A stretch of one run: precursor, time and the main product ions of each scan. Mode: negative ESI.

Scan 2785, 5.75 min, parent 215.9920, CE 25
over 30%: 215.992. up to 5%: 144.007.

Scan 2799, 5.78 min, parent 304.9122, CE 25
over 30%: 174.954. 5 to 30%: 146.959 / 158.977. up to 5%: 304.912.

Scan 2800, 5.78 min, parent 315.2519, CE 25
over 30%: 315.252. up to 5%: 112.984 / 126.903 / 135.118 / 178.896 / 178.955 / 227.816 / 227.841 / 246.943 / 266.960 / 287.223 / 297.243.

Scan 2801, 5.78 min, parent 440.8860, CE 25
over 30%: 174.954 / 304.912. 5 to 30%: 123.105 / 136.098 / 158.977 / 227.139 / 227.163 / 344.983. up to 5%: 186.973.

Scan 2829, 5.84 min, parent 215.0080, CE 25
over 30%: 215.008. up to 5%: 214.959 / 214.969 / 215.047 / 215.057 / 215.127.

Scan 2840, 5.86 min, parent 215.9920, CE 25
over 30%: 215.992. up to 5%: 144.007.

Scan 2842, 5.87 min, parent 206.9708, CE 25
over 30%: 162.981 / 206.971. 5 to 30%: 118.991.

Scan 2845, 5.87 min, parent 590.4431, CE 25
over 30%: 590.441. 5 to 30%: 365.340. up to 5%: 112.984 / 227.736 / 336.220 / 337.224 / 350.236 / 373.113.

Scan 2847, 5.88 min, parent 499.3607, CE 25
over 30%: 125.095 / 187.096 / 243.122 / 255.231 / 261.132 / 294.884 / 499.361. 5 to 30%: 83.084 / 158.976 / 168.054 / 174.954 / 226.963 / 304.914 / 385.050 / 493.215.

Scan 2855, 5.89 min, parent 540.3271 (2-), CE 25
over 30%: 255.230 / 480.307. 5 to 30%: 109.985 / 160.670 / 175.400 / 210.506 / 229.395 / 1036.296.

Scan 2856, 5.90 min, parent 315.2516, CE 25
over 30%: 315.252. up to 5%: 112.984 / 178.947 / 178.957 / 225.743 / 246.939 / 287.223 / 297.242.

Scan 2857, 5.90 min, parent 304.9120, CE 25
over 30%: 174.954. 5 to 30%: 146.959. up to 5%: 158.977 / 304.912.

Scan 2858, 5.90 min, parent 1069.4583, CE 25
over 30%: 283.241 / 327.231 / 865.496. 5 to 30%: 112.984 / 537.252 / 865.321. up to 5%: 152.993.

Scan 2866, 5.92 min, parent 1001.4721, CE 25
over 30%: 283.241 / 327.230 / 865.497. 5 to 30%: 229.194.

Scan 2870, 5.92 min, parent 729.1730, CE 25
over 30%: 91.020 / 165.038 / 174.954 / 223.026. 5 to 30%: 115.924 / 149.009 / 149.900 / 336.936.

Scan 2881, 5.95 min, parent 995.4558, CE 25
over 30%: 328.993. 5 to 30%: 76.954 / 93.935 / 110.933 / 150.886 / 236.947 / 254.957 / 282.988 / 310.983 / 519.180 / 592.224 / 593.214 / 621.207 / 639.222 / 903.447.

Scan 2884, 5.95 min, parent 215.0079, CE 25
over 30%: 215.008. up to 5%: 214.958 / 215.127.

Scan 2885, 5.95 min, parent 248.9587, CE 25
over 30%: 112.984 / 180.910.

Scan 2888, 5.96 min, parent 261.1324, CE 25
over 30%: 125.095 / 187.096 / 261.133. 5 to 30%: 90.932 / 126.903 / 214.924.

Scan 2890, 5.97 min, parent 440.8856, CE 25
over 30%: 174.954 / 304.912. 5 to 30%: 149.963 / 232.289 / 287.860 / 307.356 / 308.205. up to 5%: 90.880 / 123.916.

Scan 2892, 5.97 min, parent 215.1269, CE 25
over 30%: 215.008. up to 5%: 214.959 / 215.047 / 215.057.

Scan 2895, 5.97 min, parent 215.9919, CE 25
over 30%: 215.991. up to 5%: 144.007.

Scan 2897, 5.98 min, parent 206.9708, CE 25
over 30%: 162.981 / 206.971. 5 to 30%: 118.991.

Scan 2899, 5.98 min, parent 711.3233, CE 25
over 30%: 126.903.

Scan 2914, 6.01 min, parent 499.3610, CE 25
over 30%: 125.095 / 187.095 / 243.122 / 255.231 / 261.133 / 499.362. 5 to 30%: 158.977 / 174.954 / 226.852 / 226.965 / 276.850 / 294.887 / 362.882 / 404.456.

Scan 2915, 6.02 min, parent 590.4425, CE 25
over 30%: 590.443. up to 5%: 108.038 / 168.035 / 336.220 / 491.461.

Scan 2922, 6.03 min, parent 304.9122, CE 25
over 30%: 174.954. 5 to 30%: 146.959 / 158.976.

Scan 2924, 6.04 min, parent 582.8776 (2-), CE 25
over 30%: 174.954 / 242.940 / 301.560. 5 to 30%: 75.485 / 78.673 / 79.821 / 92.649 / 98.277 / 123.298 / 202.912 / 202.965 / 210.595 / 310.930 / 378.859 / 446.833 / 479.692.

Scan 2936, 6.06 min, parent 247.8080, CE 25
over 30%: 247.808. up to 5%: 153.888 / 182.907.

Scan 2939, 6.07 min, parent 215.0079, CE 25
over 30%: 215.008. up to 5%: 214.958 / 215.126.

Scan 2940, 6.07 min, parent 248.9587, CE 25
over 30%: 112.984 / 180.910.

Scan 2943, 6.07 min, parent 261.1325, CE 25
over 30%: 125.095 / 187.096 / 261.133. 5 to 30%: 146.921 / 214.924. up to 5%: 126.903.

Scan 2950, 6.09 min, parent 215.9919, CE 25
over 30%: 215.992. up to 5%: 144.007.

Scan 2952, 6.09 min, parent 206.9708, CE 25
over 30%: 162.981 / 206.971. 5 to 30%: 118.991.

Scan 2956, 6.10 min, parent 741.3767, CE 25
over 30%: 605.403. 5 to 30%: 112.984 / 113.023 / 175.022 / 227.205 / 429.372 / 673.386. up to 5%: 605.290.

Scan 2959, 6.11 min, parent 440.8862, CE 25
over 30%: 174.954 / 304.912. 5 to 30%: 89.081 / 139.118 / 158.977 / 159.899.

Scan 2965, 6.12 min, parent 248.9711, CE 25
over 30%: 112.984 / 248.971. 5 to 30%: 180.910.

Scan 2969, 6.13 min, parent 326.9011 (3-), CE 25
over 30%: 146.937 / 190.927. 5 to 30%: 102.947 / 146.899 / 174.955 / 227.163 / 282.853 / 301.537. up to 5%: 258.917 / 298.847.

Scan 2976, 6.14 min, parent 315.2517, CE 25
over 30%: 315.252. up to 5%: 77.889 / 112.984 / 178.896 / 178.947 / 246.882 / 246.942 / 287.221 / 297.240.

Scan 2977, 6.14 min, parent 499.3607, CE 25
over 30%: 125.095 / 187.095 / 243.121 / 255.231 / 261.132 / 294.887 / 499.364. 5 to 30%: 87.060 / 110.931 / 148.178 / 158.977 / 164.925 / 174.954 / 204.126 / 226.965 / 268.186 / 278.237 / 362.876.

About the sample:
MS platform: Thermo Q Exactive Plus Orbitrap
Run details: run type: pooled QC; method: negative mode, reversed phase C18; chromatography: Reversed phase; ACQUITY UPLC CSH C18 (100 x 2.1mm,1.7um); material: Liver
Study: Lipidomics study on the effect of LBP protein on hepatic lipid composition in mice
